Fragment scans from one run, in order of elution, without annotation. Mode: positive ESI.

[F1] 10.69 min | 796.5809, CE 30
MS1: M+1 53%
Ion m/z;Int.
86.0964;270
184.0732;9999
185.0765;1308
186.0777;262

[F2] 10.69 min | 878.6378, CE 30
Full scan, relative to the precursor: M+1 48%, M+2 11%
Ion m/z;Int.
105.9051;405
184.0731;9999
534.2229;433
820.5911;662

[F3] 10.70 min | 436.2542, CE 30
Ion m/z;Int.
56.2074;2802
64.5552;3235
65.9941;2802
91.8170;3940
97.0737;2915
149.0234;9999

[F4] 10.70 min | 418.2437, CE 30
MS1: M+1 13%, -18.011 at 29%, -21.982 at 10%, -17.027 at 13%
Ion m/z;Int.
88.1119;9999
110.9745;5078
123.0800;5346
173.8435;5317

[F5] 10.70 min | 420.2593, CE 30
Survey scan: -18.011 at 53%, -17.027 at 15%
Ion m/z;Int.
61.1826;8954
67.6103;9120
84.6261;9213
89.1884;9325
156.9497;9311
240.9953;9999

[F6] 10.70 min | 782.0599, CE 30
Ion m/z;Int.
86.0963;418
146.9817;300
184.0732;9999

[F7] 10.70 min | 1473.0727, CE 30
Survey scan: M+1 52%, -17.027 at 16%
Ion m/z;Int.
184.0732;9999
185.0773;424
196.8367;355
258.2121;316
458.8809;313
770.5796;497

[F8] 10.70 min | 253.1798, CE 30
Ion m/z;Int.
56.2449;8134
60.9568;8730
61.8640;9999
64.1486;9174
110.3567;6850

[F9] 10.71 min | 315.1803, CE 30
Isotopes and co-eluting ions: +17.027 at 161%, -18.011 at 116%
Ion m/z;Int.
57.0174;9667
70.7309;8783
104.9973;9999

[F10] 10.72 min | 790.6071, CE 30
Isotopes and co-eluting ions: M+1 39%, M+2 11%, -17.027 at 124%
Ion m/z;Int.
184.0525;330
184.0732;9999
287.8383;275
309.0052;287
367.4353;253
722.6632;259
730.1676;269
732.5543;524

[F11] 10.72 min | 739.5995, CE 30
Ion m/z;Int.
86.0963;295
184.0733;9999
185.0766;1088
599.5023;467

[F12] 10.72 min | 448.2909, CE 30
Ion m/z;Int.
84.9657;3249
88.1120;9999
94.9955;3259
129.9413;3842
160.0745;3471

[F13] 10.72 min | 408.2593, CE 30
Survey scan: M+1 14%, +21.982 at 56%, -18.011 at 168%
Ion m/z;Int.
133.0866;8041
141.0060;8715
252.9977;7621
359.3683;9999

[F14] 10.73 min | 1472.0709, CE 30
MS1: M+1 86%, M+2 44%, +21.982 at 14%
Ion m/z;Int.
184.0732;9999
245.1140;201
732.5512;259
758.5776;227
770.5779;231

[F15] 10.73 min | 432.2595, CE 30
Ion m/z;Int.
88.1122;9999
159.1203;3015
168.8717;2920
322.3860;3252

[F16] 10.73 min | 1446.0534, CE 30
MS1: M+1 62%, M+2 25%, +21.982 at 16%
Ion m/z;Int.
184.0732;9999
281.8324;579
289.9863;615
613.0328;721
732.5638;1177

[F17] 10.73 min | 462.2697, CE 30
Ion m/z;Int.
51.8348;7411
56.8715;6313
88.1121;9999
101.5403;5952
102.1276;9315
106.5621;7084
125.5962;6952
175.5096;5839
455.1467;6972

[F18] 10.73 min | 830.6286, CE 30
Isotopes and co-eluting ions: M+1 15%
Ion m/z;Int.
146.9818;6606
179.1488;1780
184.0734;9999
648.5081;8749

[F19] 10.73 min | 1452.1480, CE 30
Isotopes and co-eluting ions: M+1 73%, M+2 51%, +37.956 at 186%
Ion m/z;Int.
166.5895;1554
184.0733;9999
542.1111;1867
1043.3491;1604

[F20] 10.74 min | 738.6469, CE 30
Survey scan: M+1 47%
Ion m/z;Int.
86.0962;256
184.0734;9999

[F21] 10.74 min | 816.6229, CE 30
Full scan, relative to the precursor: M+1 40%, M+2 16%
Ion m/z;Int.
86.0966;395
146.9824;764
184.0523;454
184.0732;9999
633.4833;1206
634.4888;346
757.4822;259
758.5729;850
771.1351;228

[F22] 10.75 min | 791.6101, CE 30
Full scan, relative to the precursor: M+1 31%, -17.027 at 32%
Ion m/z;Int.
86.0965;2220
146.9817;8666
184.0733;9999
185.0782;856
278.0489;510
577.5118;693
587.5000;2990
609.4865;7270
733.4703;2739

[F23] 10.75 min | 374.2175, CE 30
Ion m/z;Int.
123.9677;9208
125.0955;8988
151.0426;9296
252.7616;9999
295.9056;9247

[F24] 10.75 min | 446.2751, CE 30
Ion m/z;Int.
58.4174;3684
88.1117;9999
262.7986;3398

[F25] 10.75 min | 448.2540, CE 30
Ion m/z;Int.
88.1119;9999
111.0820;3515
253.2383;3088
337.7507;2871

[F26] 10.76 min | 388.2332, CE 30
Ion m/z;Int.
52.6153;2810
52.7556;2983
58.6275;3386
68.9032;2744
88.1121;9999
100.2342;3423
136.8736;2729
142.6087;2741
145.3646;3047
279.6810;3264

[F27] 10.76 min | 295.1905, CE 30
Ion m/z;Int.
73.0063;7040
90.1031;9999
264.7528;8046
270.1769;7787

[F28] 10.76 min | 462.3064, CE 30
Ion m/z;Int.
88.1118;9999
102.1280;8905
299.2641;9677
356.1208;8207
414.1922;8173

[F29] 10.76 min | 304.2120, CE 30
Ion m/z;Int.
66.2803;8608
74.9995;9999
81.8029;8100
98.3011;8774
295.1573;8114

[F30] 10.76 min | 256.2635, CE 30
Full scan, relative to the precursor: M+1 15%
Ion m/z;Int.
55.4806;1417
55.6636;1523
56.9708;1416
75.4849;1474
126.5068;1520
163.0722;1531
211.5886;1429
256.2643;9999

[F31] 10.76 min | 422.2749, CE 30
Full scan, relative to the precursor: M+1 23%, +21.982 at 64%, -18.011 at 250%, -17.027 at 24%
Ion m/z;Int.
56.1433;8944
99.0439;9999
104.5406;9267
136.1746;8959
167.4446;9931
169.3357;8383
184.0726;8456
229.5821;8349

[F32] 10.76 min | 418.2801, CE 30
Ion m/z;Int.
74.0956;7016
88.1120;9999
290.0210;6528
311.1634;6987

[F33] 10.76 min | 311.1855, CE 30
Ion m/z;Int.
56.8343;9999
67.0403;9374
67.5956;9726
78.5789;8124
110.5840;8090
118.0809;8227
249.3985;8964

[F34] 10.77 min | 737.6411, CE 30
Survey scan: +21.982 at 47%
Ion m/z;Int.
86.0964;275
184.0732;9999

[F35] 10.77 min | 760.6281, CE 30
Ion m/z;Int.
86.0963;318
184.0732;9999
185.0766;2568
186.0776;978

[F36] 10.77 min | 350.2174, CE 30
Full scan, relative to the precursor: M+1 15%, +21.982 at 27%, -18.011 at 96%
Ion m/z;Int.
52.9591;8544
60.0729;8315
69.0264;8217
69.0590;9999
119.8604;8378
132.0156;9340
173.9427;8227
201.0821;8817
240.0966;9906
309.7867;8378

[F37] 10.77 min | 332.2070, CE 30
Ion m/z;Int.
88.1118;9999
186.3745;7909
241.9187;8236

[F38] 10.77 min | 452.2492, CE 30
Ion m/z;Int.
56.0755;8637
89.0597;9999
200.0598;7319
201.0491;7680
224.2212;7631
270.8012;9120

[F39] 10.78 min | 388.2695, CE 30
Ion m/z;Int.
50.5574;2541
86.9804;2981
88.1120;9999
111.6153;2477

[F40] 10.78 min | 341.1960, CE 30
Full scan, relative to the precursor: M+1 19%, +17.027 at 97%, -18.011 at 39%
Ion m/z;Int.
51.2105;7631
53.7617;8398
54.5786;9999
55.0441;7568
57.3872;8578
98.7177;7768
247.6650;9096
285.6153;9154
289.7198;8407

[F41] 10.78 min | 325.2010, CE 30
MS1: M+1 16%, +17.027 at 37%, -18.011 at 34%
Ion m/z;Int.
98.3194;7831
113.3011;7128
116.5947;6327
169.0864;9999

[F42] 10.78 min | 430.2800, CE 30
Ion m/z;Int.
57.4865;6098
61.7937;6645
75.5790;6904
88.1123;9999
307.1952;7304

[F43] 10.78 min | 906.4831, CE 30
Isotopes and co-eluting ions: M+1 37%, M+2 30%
Ion m/z;Int.
101.7676;1367
111.9049;1226
119.0853;9999
202.6801;1211
226.6057;1266
228.4952;1391
324.5098;1367
538.5462;1233

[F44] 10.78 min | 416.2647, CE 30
Ion m/z;Int.
88.1122;9999
119.0853;9706
165.9611;8988
167.1449;8691

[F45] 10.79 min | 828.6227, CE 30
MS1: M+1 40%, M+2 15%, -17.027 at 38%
Ion m/z;Int.
184.0733;9999
278.0885;415
348.3284;497
585.9093;377
644.0293;432
770.5579;506

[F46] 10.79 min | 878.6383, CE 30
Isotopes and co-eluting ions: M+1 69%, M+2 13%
Ion m/z;Int.
129.5762;490
138.0287;594
165.9560;616
184.0730;9999

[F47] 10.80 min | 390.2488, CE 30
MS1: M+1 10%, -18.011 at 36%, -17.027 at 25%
Ion m/z;Int.
67.0333;1252
88.1120;1499
88.9767;1062
149.0234;9999
167.0346;1272
187.9925;1133
191.1810;1061

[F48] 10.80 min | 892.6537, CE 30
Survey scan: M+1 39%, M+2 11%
Ion m/z;Int.
119.0852;383
146.8747;351
184.0732;9999
263.7679;339

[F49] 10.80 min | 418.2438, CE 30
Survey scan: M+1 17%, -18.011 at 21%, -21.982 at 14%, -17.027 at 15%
Ion m/z;Int.
73.8822;8656
88.1117;9999
99.0433;8676
174.1112;8012

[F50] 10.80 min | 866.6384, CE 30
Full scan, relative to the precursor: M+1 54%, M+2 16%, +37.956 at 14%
Ion m/z;Int.
145.9009;706
184.0733;9999
280.9952;712
317.3209;695
367.1531;646
403.8641;668
630.3203;704
640.2139;793

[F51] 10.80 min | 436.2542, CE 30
Ion m/z;Int.
54.8705;4272
63.7334;3586
103.3423;3947
149.0235;9999
190.7047;4274

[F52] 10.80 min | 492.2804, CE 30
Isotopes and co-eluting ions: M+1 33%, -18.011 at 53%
Ion m/z;Int.
102.1278;9999
175.1676;9257
176.0861;7231
487.9832;7529

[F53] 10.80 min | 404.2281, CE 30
Ion m/z;Int.
73.2122;5497
88.1120;9999
97.7028;6059
98.1785;4787
106.3530;6347
110.7501;5707
141.9016;5380
209.6255;5385
286.7233;5512
302.6373;5253

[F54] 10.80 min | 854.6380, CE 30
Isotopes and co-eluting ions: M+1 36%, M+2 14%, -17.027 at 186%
Ion m/z;Int.
94.5370;693
120.4291;732
161.0756;665
184.0733;9999
521.7169;829

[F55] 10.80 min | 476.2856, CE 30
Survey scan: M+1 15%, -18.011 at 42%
Ion m/z;Int.
56.9430;9203
64.7038;9369
73.4489;8730
251.5115;9281
379.9198;9999

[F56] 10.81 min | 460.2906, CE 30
Ion m/z;Int.
118.9602;3310
159.0659;9999
173.0814;3093
301.0893;2898

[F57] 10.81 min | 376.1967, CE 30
Ion m/z;Int.
62.2350;7275
68.7963;6723
73.8932;7616
76.3708;8427
88.1117;9999
113.0599;7948

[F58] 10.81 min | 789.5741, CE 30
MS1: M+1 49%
Ion m/z;Int.
184.0729;9999
255.0481;1998
320.7908;2276
419.2461;2131
603.5395;8319

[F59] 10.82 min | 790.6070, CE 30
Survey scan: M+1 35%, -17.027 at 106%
Ion m/z;Int.
89.0598;1169
159.9590;1148
184.0732;9999
220.9905;1391
314.9054;1149
341.1772;1667
505.1948;1089
585.2155;1215
604.5358;1647
779.1822;1140

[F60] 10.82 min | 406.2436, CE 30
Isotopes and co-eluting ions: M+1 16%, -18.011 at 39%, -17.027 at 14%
Ion m/z;Int.
67.4993;9481
78.0920;8085
123.0787;8803
185.2925;7763
187.7608;8676
219.4258;8637
299.3127;9999

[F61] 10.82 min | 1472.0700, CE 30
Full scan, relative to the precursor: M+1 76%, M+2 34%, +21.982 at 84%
Ion m/z;Int.
184.0731;9999
357.3746;1006
411.6852;978
557.6432;998

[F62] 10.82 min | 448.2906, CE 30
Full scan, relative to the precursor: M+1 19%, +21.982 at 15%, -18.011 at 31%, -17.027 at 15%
Ion m/z;Int.
53.9560;5346
87.8863;5927
88.1120;9999
108.0145;6791
175.8644;5878

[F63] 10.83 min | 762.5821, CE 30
Ion m/z;Int.
86.0966;610
120.9666;1482
164.0085;2519
184.0733;9999
185.0765;3603
186.0775;4721
187.0816;1045
573.6461;587
599.5037;911
621.4883;2232

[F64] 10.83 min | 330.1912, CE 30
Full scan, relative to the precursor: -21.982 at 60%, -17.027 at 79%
Ion m/z;Int.
56.6500;9159
59.9621;8725
149.0741;9989
202.7489;9999

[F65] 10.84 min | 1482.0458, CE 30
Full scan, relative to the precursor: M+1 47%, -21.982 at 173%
Ion m/z;Int.
225.3512;8788
600.5181;9999
827.7954;7455

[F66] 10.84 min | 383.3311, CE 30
Ion m/z;Int.
55.4509;2208
58.5712;2656
75.5142;2247
95.8523;2383
232.0644;2685
298.5631;2429
383.3303;9999

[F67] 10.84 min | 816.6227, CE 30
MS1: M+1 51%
Ion m/z;Int.
86.0964;218
184.0732;9999
758.5682;794

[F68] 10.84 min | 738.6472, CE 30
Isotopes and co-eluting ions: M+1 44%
Ion m/z;Int.
125.0006;204
184.0731;9999

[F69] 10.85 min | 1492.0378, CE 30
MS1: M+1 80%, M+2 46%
Ion m/z;Int.
184.0735;9999
185.0774;2363
264.9812;1468
327.2899;3078
339.2888;1765
599.5023;9740
600.5065;6972
611.4998;8398
612.5055;6762
664.8028;1567

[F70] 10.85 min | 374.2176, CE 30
Ion m/z;Int.
52.2193;8534
74.0747;7690
81.2251;7724
88.1121;9999
102.1273;8193
118.8238;7748

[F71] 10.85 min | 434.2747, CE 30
Ion m/z;Int.
56.4479;6791
86.1942;7426
88.1118;9999
120.5560;7538
122.7216;6987
136.1024;7924
140.2343;6391
219.8271;7675

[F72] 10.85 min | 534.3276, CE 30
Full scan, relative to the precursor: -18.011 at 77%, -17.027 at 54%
Ion m/z;Int.
69.5958;9628
91.1442;9740
190.1079;9189
198.3348;9999
200.3060;9599
524.1245;9989

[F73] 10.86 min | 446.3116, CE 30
Ion m/z;Int.
54.4182;8852
80.7170;9691
89.3142;9828
94.3728;9999
148.2087;9970
156.8338;9716
202.5594;8842

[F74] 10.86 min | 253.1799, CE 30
Ion m/z;Int.
71.0724;9999
111.8853;8705
193.1223;9438
248.7389;8476

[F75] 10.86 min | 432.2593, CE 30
Ion m/z;Int.
88.1118;9999
139.9216;4255
157.0752;4084
166.9187;4709
209.7631;4816
380.4606;3986

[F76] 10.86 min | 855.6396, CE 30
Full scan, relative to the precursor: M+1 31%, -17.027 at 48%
Ion m/z;Int.
146.9818;7655
184.0735;8158
651.5339;1813
673.5170;9999
797.5164;3344

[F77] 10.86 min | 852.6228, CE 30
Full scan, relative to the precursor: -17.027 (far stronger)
Ion m/z;Int.
95.8546;3542
100.9764;3510
130.8243;3869
184.0738;9999
293.0096;3576
372.1548;3144
625.5232;7031

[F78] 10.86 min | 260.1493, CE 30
Ion m/z;Int.
50.5517;9999
53.9640;7939
111.2427;6664
134.5209;7079
256.6564;8036

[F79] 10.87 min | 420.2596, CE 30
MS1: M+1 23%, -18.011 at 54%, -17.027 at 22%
Ion m/z;Int.
104.3512;9999
116.2755;9838
125.9131;7919
177.4351;8725
254.2081;8759
291.9631;7895

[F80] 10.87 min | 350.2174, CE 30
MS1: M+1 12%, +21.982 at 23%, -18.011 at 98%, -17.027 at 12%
Ion m/z;Int.
50.0448;8852
50.9624;7812
68.9729;9999
97.8608;9525
101.0288;8852
180.8913;8520
235.9204;8710
262.8150;8476
293.9734;8866

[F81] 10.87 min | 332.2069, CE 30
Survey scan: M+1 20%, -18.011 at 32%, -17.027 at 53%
Ion m/z;Int.
107.9652;8085
109.0654;8256
169.0855;9091
263.1622;9999

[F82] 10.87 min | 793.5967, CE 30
Ion m/z;Int.
86.0966;638
146.9813;936
170.0594;224
184.0731;9999
185.0764;727
588.5112;247
604.5366;249
610.4865;1084
625.5188;727
734.4805;595

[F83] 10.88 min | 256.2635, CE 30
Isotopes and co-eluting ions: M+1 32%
Ion m/z;Int.
59.1367;1526
61.3155;1701
76.1668;1421
135.8676;1656
256.2637;9999

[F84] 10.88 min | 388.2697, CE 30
Ion m/z;Int.
88.1120;9999
145.0186;2766
158.1078;3100
301.7276;3025

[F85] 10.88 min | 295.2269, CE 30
Ion m/z;Int.
72.3645;9784
149.2704;8793
151.9848;9560
189.5277;9999

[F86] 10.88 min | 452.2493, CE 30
Ion m/z;Int.
81.5143;8334
116.3432;9999
133.0858;9716
145.7607;8114
149.7408;8959
160.6144;9560
443.1754;9457

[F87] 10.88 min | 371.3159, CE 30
Ion m/z;Int.
50.0082;7870
55.0064;7660
88.1121;9999
317.0348;7773

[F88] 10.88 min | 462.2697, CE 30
Ion m/z;Int.
54.1158;7743
65.0760;8407
88.1121;9999
145.8818;8149
230.4155;7880

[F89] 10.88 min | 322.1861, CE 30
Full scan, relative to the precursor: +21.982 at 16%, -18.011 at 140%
Ion m/z;Int.
86.5106;9999
96.7135;9989
107.4354;9062
137.1718;9223

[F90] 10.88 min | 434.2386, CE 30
Ion m/z;Int.
51.0524;8793
51.7042;8134
56.6894;8593
61.3332;9999
134.3573;9462
273.0581;9174

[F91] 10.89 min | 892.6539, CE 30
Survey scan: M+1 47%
Ion m/z;Int.
98.1882;240
102.6351;224
109.6698;228
184.0524;381
184.0733;9999
187.5478;231
834.6031;613

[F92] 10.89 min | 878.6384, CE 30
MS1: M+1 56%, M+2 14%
Ion m/z;Int.
106.1053;213
138.0003;212
184.0733;9999
185.0775;272
792.5311;219
796.4958;216
820.5891;732

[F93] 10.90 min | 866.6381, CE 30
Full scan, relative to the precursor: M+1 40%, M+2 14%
Ion m/z;Int.
103.7666;225
127.5828;228
176.2582;228
184.0732;9999
233.5580;228
611.5062;373
808.5828;499

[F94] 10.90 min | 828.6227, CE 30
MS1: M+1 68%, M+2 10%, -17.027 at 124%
Ion m/z;Int.
112.9943;460
184.0733;9999
509.3579;580
734.2245;471

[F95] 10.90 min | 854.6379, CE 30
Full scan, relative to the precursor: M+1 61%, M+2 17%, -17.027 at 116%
Ion m/z;Int.
102.1272;575
118.1369;360
123.0511;370
184.0734;9999
516.7161;414

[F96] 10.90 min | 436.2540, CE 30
Ion m/z;Int.
56.3063;3335
68.8010;3259
73.2539;3767
97.0643;3672
123.0802;3676
149.0235;9999

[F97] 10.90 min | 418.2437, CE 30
Ion m/z;Int.
59.0603;6865
88.1123;9999
138.8821;5873
193.8858;5283

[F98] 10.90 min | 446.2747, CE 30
Ion m/z;Int.
83.6514;4196
86.1907;4018
88.1120;9999
102.7961;3720
128.8253;3957
183.1782;4445
214.6992;4228

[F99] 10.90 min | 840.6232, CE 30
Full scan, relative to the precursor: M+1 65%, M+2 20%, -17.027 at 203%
Ion m/z;Int.
184.0732;9999
685.1772;366
782.5723;780

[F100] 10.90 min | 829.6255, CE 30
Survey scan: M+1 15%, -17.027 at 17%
Ion m/z;Int.
146.9818;5043
184.0731;6225
185.0766;761
260.0257;570
264.1398;597
625.5247;1306
647.5016;9999
771.4946;2588

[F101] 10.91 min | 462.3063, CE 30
Ion m/z;Int.
60.4809;9945
65.8254;8559
182.7331;9560
298.8126;8778
366.1327;9999
383.3651;9584

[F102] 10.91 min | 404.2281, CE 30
Ion m/z;Int.
68.0032;5600
88.1128;9999
123.0798;7294
354.8507;6210

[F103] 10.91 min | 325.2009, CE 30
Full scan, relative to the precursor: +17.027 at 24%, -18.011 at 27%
Ion m/z;Int.
65.7684;8241
66.8191;8632
77.5586;8759
93.1532;8295
102.5226;9062
157.7543;9584
190.3058;9999

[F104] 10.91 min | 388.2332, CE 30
Ion m/z;Int.
88.0151;4201
88.1120;9999
103.0855;3474
338.3653;4802

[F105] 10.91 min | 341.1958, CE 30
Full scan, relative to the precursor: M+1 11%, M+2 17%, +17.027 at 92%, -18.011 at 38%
Ion m/z;Int.
85.1435;8080
138.9144;8974
246.9288;9999
281.2493;8437

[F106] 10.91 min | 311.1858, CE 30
Ion m/z;Int.
51.4803;9638
107.3310;8793
112.3442;9999
268.6758;9901
270.6897;8759
292.3542;9779

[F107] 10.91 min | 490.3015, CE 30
Ion m/z;Int.
88.1120;9999
186.9470;5663
259.2655;6718
292.6821;5468
361.3549;5224
365.3907;5810
408.6552;5502

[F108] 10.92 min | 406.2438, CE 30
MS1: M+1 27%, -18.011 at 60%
Ion m/z;Int.
51.9653;8700
97.7755;8422
123.0803;9374
272.4308;9999
311.1673;9203

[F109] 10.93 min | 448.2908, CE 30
Ion m/z;Int.
59.2969;4196
64.8046;3488
87.8192;4074
88.1121;9999
168.6631;3733
249.4601;3664

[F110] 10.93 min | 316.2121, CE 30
Ion m/z;Int.
82.6314;7895
89.6992;7226
243.0778;7709
316.2142;9999

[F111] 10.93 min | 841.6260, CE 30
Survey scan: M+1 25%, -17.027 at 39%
Ion m/z;Int.
146.9817;5942
184.0731;6298
185.0770;1340
353.3060;1041
527.8014;540
637.5189;974
659.4992;9999
783.4920;3127

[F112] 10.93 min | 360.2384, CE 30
Ion m/z;Int.
53.9365;7895
57.8343;8871
72.6127;8139
88.1118;8568
120.4337;9999
138.7058;8671

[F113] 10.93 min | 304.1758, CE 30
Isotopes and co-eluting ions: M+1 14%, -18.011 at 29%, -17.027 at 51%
Ion m/z;Int.
54.0055;9999
70.9620;8315
75.2767;7670
136.2448;8153
137.6258;7426

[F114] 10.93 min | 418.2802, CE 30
Ion m/z;Int.
71.8868;6479
88.1121;9999
96.1266;6352
123.0795;7099
158.0768;7050

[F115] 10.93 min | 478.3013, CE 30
Ion m/z;Int.
72.6925;3320
80.6723;3423
80.8651;2732
88.1121;9999
137.2601;2868
145.4922;3061

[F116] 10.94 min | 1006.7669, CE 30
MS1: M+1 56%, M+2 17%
Ion m/z;Int.
123.1173;948
166.1586;784
184.1693;5292
202.1077;1058
302.1963;892
340.3217;6962
623.5010;2025
705.5789;1583
906.6760;1167
1006.7643;9999

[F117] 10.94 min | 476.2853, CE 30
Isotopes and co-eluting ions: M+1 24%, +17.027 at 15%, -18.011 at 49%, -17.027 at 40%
Ion m/z;Int.
68.9576;7255
73.8813;9999
123.0806;7773
136.9022;6821

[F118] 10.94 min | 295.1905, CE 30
Ion m/z;Int.
79.0284;9999
124.8475;7126
238.8384;7629
292.1185;8492

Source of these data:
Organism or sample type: Caenorhabditis elegans
Mass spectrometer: Thermo Orbitrap ID-X Tribrid
Time: day 1 adult
Material: whole worms (day 1 adults)
Genotype: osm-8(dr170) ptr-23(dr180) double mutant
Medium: NGM plates with OP50, 51 mM NaCl
Method: positive mode lipidomics, C18
Sample: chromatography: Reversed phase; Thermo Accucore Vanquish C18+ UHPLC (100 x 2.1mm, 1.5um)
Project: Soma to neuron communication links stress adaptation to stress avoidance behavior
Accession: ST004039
